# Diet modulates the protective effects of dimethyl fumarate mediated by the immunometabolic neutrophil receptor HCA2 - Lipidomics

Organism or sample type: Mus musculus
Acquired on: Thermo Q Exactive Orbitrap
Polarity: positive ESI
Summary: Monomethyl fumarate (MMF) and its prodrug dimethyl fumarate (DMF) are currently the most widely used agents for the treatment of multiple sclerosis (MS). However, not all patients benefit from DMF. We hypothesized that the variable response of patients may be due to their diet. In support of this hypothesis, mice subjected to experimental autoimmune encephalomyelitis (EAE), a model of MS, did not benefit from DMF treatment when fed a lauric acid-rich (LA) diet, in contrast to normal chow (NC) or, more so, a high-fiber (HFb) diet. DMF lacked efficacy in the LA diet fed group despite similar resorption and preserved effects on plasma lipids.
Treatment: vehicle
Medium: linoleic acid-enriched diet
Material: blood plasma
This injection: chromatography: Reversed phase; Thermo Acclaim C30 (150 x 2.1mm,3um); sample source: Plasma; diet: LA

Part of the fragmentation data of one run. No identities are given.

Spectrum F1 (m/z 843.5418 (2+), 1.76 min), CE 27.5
{1113.692, 625},{1113.435, 645},{771.670, 571},{547.439, 522},{385.204, 412},{325.274, 642},{290.702, 382},{240.531, 359},{195.933, 332},{177.113, 653}
{133.086, 999}

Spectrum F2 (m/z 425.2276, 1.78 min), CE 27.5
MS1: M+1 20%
{425.229, 999},{373.754, 195},{293.923, 188},{220.902, 220},{107.112, 195},{99.080, 180},{95.901, 154},{91.953, 883}

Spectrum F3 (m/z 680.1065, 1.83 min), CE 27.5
{540.305, 449},{416.265, 399},{382.138, 367},{346.653, 340},{234.930, 340},{179.936, 325},{150.011, 389},{141.187, 374},{133.086, 586},{91.954, 935}
{89.060, 999},{62.953, 312}

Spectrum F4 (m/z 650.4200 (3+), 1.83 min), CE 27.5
{1142.604, 999},{1130.524, 961},{537.522, 807},{471.769, 921},{437.577, 807},{345.961, 693},{311.075, 685},{285.804, 713},{267.695, 582},{230.648, 596}
{219.892, 558}

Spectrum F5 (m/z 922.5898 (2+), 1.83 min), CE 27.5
{1499.737, 332},{881.459, 328},{307.263, 799},{177.112, 266},{137.110, 157},{133.086, 999}

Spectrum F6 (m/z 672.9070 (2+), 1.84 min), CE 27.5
{972.159, 220},{469.736, 203},{433.922, 192},{389.367, 190},{381.027, 483},{337.064, 999},{327.582, 212},{315.082, 377},{295.826, 205},{186.396, 206}
{177.112, 223},{133.086, 518},{96.807, 172},{94.236, 190}

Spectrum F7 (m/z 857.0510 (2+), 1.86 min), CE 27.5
{416.979, 184},{308.267, 177},{307.263, 851},{283.175, 178},{217.944, 147},{197.457, 150},{177.113, 317},{133.086, 999},{125.851, 109}

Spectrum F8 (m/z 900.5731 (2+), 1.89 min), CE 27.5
{1743.049, 277},{778.240, 202},{427.370, 185},{346.654, 172},{341.950, 174},{323.260, 215},{307.264, 456},{260.264, 147},{177.112, 326},{161.335, 154}
{155.069, 137},{152.133, 136},{133.095, 165},{133.087, 999}

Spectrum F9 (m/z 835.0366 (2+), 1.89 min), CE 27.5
{645.035, 264},{419.235, 235},{344.780, 174},{308.269, 208},{307.264, 800},{302.960, 152},{263.734, 152},{243.122, 158},{192.082, 133},{189.285, 121}
{182.026, 134},{177.113, 373},{166.936, 139},{137.813, 110},{133.086, 999},{132.030, 113},{115.631, 109}

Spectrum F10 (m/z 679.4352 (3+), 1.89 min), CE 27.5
{679.442, 999},{537.797, 21},{353.153, 19},{193.411, 15},{173.874, 14}

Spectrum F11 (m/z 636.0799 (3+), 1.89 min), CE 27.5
{322.703, 881},{285.624, 779},{264.487, 999},{142.351, 606}

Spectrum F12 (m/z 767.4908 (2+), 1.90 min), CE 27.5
{402.397, 198},{164.283, 172},{153.380, 174},{133.086, 999},{124.686, 185}

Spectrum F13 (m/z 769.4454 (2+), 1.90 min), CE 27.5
{1444.981, 107},{769.448, 999},{237.174, 105},{228.486, 99},{133.087, 165},{110.579, 83},{110.325, 79}

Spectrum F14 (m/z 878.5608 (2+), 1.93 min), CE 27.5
{1440.958, 190},{836.850, 167},{662.074, 155},{605.169, 140},{546.525, 130},{529.885, 117},{383.846, 120},{374.315, 125},{323.260, 122},{308.268, 299}
{307.264, 919},{283.178, 138},{177.113, 206},{163.201, 89},{149.966, 87},{139.612, 76},{136.574, 78},{133.086, 999}

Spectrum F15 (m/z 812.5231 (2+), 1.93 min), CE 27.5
{1369.171, 281},{340.470, 187},{323.256, 170},{307.264, 765},{272.820, 149},{225.095, 170},{201.200, 148},{177.113, 310},{133.086, 999},{129.444, 105}

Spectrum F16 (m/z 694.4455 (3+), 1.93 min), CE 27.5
{1412.252, 598},{1187.365, 650},{1070.420, 656},{977.471, 685},{919.030, 788},{659.441, 576},{409.581, 482},{308.458, 460},{307.265, 999},{177.112, 770}
{161.890, 329}

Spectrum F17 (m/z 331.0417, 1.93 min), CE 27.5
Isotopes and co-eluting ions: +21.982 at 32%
{287.056, 999},{269.046, 649},{266.081, 450},{243.066, 834},{225.055, 599},{195.841, 383},{99.057, 268},{91.953, 537},{78.947, 290},{63.077, 276}

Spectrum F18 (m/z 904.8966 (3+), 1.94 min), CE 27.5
{1345.902, 999},{754.472, 820},{475.483, 714},{325.275, 696},{307.264, 742},{226.996, 672},{218.442, 518},{217.829, 522},{203.718, 449},{186.095, 487}

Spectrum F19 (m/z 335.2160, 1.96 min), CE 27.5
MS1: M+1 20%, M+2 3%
{335.220, 999},{91.953, 6}

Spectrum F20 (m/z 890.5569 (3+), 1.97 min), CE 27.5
{1202.162, 780},{1186.000, 716},{1100.105, 999},{285.131, 629},{264.937, 496},{207.101, 540}

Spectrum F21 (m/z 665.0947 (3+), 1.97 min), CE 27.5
{964.710, 844},{917.345, 781},{737.454, 683},{670.738, 784},{631.799, 684},{575.883, 999},{493.609, 671},{438.247, 674},{205.067, 478}

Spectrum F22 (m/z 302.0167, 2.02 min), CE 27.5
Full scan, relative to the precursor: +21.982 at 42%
{252.841, 180},{217.027, 215},{170.031, 152},{166.203, 163},{156.077, 214},{142.110, 165},{112.100, 999},{104.059, 187},{91.950, 631},{70.065, 222}
{65.080, 176},{56.916, 134}

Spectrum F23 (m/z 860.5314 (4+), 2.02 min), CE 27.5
{1215.285, 868},{1131.535, 999},{1050.692, 889},{631.901, 905},{360.389, 828},{331.939, 759},{307.264, 835},{303.607, 664},{280.576, 659},{260.595, 599}
{258.385, 627}

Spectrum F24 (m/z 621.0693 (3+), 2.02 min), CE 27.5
{1457.552, 999},{600.569, 839},{537.344, 845},{501.179, 750},{452.667, 665},{407.272, 647},{307.600, 593},{245.110, 632},{216.618, 582},{165.036, 490}
{154.911, 602},{136.608, 535}

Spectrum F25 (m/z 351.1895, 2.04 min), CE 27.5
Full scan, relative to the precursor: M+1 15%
{307.025, 999},{264.108, 558},{263.034, 717},{235.039, 694},{197.135, 468},{142.062, 583},{91.952, 893},{81.024, 443},{58.048, 429},{56.913, 387}

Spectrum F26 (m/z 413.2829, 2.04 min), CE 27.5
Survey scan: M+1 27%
{413.289, 999},{360.956, 35},{353.028, 77},{350.288, 28},{167.958, 32},{91.951, 116},{86.065, 24},{76.897, 24}

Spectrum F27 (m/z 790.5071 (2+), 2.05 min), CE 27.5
{1459.513, 228},{754.478, 263},{587.529, 209},{451.640, 277},{446.730, 199},{446.446, 187},{434.698, 228},{325.273, 275},{307.264, 561},{177.113, 230}
{133.086, 999},{127.976, 107},{124.517, 140},{111.043, 130}

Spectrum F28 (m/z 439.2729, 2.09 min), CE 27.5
{439.278, 114},{316.705, 35},{221.112, 296},{219.175, 999},{119.066, 34},{91.954, 70}

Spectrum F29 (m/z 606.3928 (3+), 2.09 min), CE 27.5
{1391.246, 999},{711.343, 713},{588.962, 766},{578.130, 647},{573.275, 746},{471.175, 687},{368.848, 641},{348.398, 559},{298.982, 639},{284.885, 646}
{213.611, 533},{178.228, 462},{168.609, 437},{160.362, 408},{133.085, 572},{127.183, 335}

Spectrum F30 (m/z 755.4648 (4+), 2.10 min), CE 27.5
{2451.851, 76},{1586.865, 83},{1410.186, 59},{755.474, 999},{448.284, 58},{355.240, 46},{352.188, 51},{327.373, 46},{309.282, 54},{234.017, 44}

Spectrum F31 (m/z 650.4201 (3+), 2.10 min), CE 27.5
{419.532, 162},{359.046, 606},{315.080, 999},{302.191, 135},{237.424, 152},{213.491, 127},{213.308, 157},{212.638, 140},{202.864, 142},{196.788, 140}
{179.857, 128},{167.675, 122},{144.868, 110}

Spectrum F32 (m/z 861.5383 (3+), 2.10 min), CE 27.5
{2311.107, 750},{2102.629, 734},{2081.453, 576},{2077.500, 572},{739.930, 521},{721.361, 526},{369.897, 494},{282.350, 453},{211.545, 307},{197.825, 322}
{177.112, 999}

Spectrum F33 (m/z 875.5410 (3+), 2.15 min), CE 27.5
{434.574, 380},{404.830, 401},{287.154, 371},{283.176, 316},{282.250, 338},{281.249, 999},{275.157, 312},{200.987, 264}

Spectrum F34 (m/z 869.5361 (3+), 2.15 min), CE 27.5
{2396.231, 727},{452.069, 506},{394.707, 393},{391.637, 427},{385.823, 521},{327.203, 441},{309.280, 827},{308.693, 358},{307.264, 999},{305.250, 544}
{281.249, 594},{264.448, 432},{229.801, 339},{195.560, 373}

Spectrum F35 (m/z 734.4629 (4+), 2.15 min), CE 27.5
{1106.164, 702},{1019.724, 807},{647.005, 806},{367.449, 579},{329.120, 593},{309.278, 915},{295.518, 544},{281.249, 999}

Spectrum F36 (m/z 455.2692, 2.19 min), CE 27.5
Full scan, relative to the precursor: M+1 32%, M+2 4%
{455.274, 91},{237.106, 172},{219.175, 999},{120.081, 236}

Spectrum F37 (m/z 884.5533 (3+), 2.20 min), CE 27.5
{2334.527, 464},{1629.019, 465},{1433.532, 391},{1379.712, 440},{1146.944, 421},{456.762, 277},{376.020, 276},{375.203, 293},{325.030, 329},{309.280, 999}
{307.261, 531},{193.425, 270}

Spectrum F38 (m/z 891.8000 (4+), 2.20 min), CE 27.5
{2574.828, 496},{1891.345, 410},{1736.677, 532},{1114.452, 409},{694.089, 416},{570.120, 324},{375.196, 303},{309.279, 999},{307.264, 400},{289.612, 281}
{281.248, 369}

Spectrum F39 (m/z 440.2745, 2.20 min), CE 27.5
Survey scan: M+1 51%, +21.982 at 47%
{440.279, 107},{257.211, 32},{184.074, 999},{104.107, 689},{91.953, 33},{86.097, 97}

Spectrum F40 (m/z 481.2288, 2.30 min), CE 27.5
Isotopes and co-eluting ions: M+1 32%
{481.231, 999},{433.946, 147},{355.794, 175},{293.364, 168},{264.800, 169},{184.074, 178},{146.983, 578},{104.108, 154},{91.949, 494},{81.110, 122}
{70.976, 144},{56.907, 116},{55.058, 120}

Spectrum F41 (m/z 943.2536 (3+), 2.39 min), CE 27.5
{1264.675, 298},{1125.785, 286},{872.393, 357},{607.121, 263},{461.559, 285},{419.232, 270},{351.666, 269},{309.279, 949},{307.264, 999},{303.731, 240}
{283.175, 350},{263.239, 291}

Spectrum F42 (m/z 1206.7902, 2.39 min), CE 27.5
{822.148, 258},{663.170, 225},{590.989, 228},{490.289, 388},{431.217, 614},{422.655, 250},{155.999, 220},{144.119, 201},{111.045, 237},{104.108, 999}
{91.954, 542},{91.948, 294}

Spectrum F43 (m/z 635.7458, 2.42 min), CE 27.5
{553.602, 527},{307.364, 432},{91.954, 748},{91.949, 527},{89.060, 999},{54.015, 367}

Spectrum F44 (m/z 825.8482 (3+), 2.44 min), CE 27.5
{1124.057, 167},{761.083, 152},{345.786, 132},{331.177, 147},{327.204, 266},{309.279, 999},{307.264, 894},{305.248, 141},{287.150, 150},{283.176, 258}
{281.249, 423},{239.150, 240},{199.098, 176},{196.037, 107},{195.123, 114},{177.113, 686},{175.496, 105},{175.097, 237}

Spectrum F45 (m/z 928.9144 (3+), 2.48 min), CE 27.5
{2443.289, 185},{806.455, 129},{560.334, 135},{538.917, 145},{419.233, 134},{376.211, 145},{375.200, 160},{371.229, 246},{327.202, 265},{310.284, 163}
{309.280, 999},{308.268, 280},{307.264, 728},{283.175, 162},{278.427, 121},{265.163, 108},{199.097, 92}

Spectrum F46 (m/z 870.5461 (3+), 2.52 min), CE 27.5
{930.350, 50},{915.181, 67},{914.959, 48},{632.650, 55},{547.330, 50},{459.283, 92},{419.225, 64},{415.257, 115},{375.204, 55},{371.231, 101}
{351.290, 41},{331.177, 99},{327.202, 184},{310.282, 202},{309.280, 999},{308.268, 59},{307.264, 387},{287.153, 65},{283.264, 70},{283.177, 195}
{281.249, 60},{243.124, 49},{239.149, 118},{221.138, 92},{214.392, 42},{199.096, 49},{195.122, 81},{184.074, 75}

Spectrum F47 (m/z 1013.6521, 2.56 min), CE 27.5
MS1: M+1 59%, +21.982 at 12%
{520.341, 213},{502.329, 55},{494.326, 245},{476.315, 69},{184.074, 999},{104.107, 632},{86.097, 44}

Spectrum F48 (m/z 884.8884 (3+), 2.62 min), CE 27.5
{1343.245, 54},{1114.773, 59},{1081.557, 53},{421.832, 39},{375.204, 72},{371.230, 117},{327.203, 128},{310.283, 150},{309.280, 999},{308.268, 121}
{307.264, 400},{287.151, 70},{283.264, 70},{283.176, 123},{245.229, 49},{243.123, 60},{239.151, 69},{221.139, 52},{214.036, 34},{199.099, 43}
{195.123, 65}

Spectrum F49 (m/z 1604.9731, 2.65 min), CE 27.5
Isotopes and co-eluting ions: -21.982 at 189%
{1495.343, 69},{566.326, 303},{542.401, 62},{542.323, 673},{507.250, 582},{483.250, 999},{413.852, 49},{412.099, 50},{352.872, 53},{338.260, 46}
{323.853, 50},{306.349, 47},{293.203, 42},{273.797, 48},{146.982, 62},{135.900, 34}

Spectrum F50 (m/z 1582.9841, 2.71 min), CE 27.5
{1533.634, 34},{544.333, 145},{543.326, 401},{542.324, 674},{520.344, 110},{485.255, 135},{484.253, 557},{483.250, 999},{337.272, 31},{184.074, 143}
{146.982, 62}

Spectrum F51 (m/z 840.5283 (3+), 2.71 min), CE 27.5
{1699.978, 55},{1540.895, 44},{807.970, 57},{623.714, 38},{463.256, 54},{459.283, 47},{457.385, 39},{419.230, 72},{415.257, 69},{376.202, 38}
{375.203, 67},{371.231, 52},{331.175, 70},{327.203, 118},{310.283, 141},{309.280, 999},{308.267, 72},{307.264, 371},{287.149, 72},{283.176, 144}
{243.123, 50},{239.149, 87},{221.139, 58},{219.124, 44},{199.097, 93},{195.123, 81},{177.113, 383},{175.096, 64}
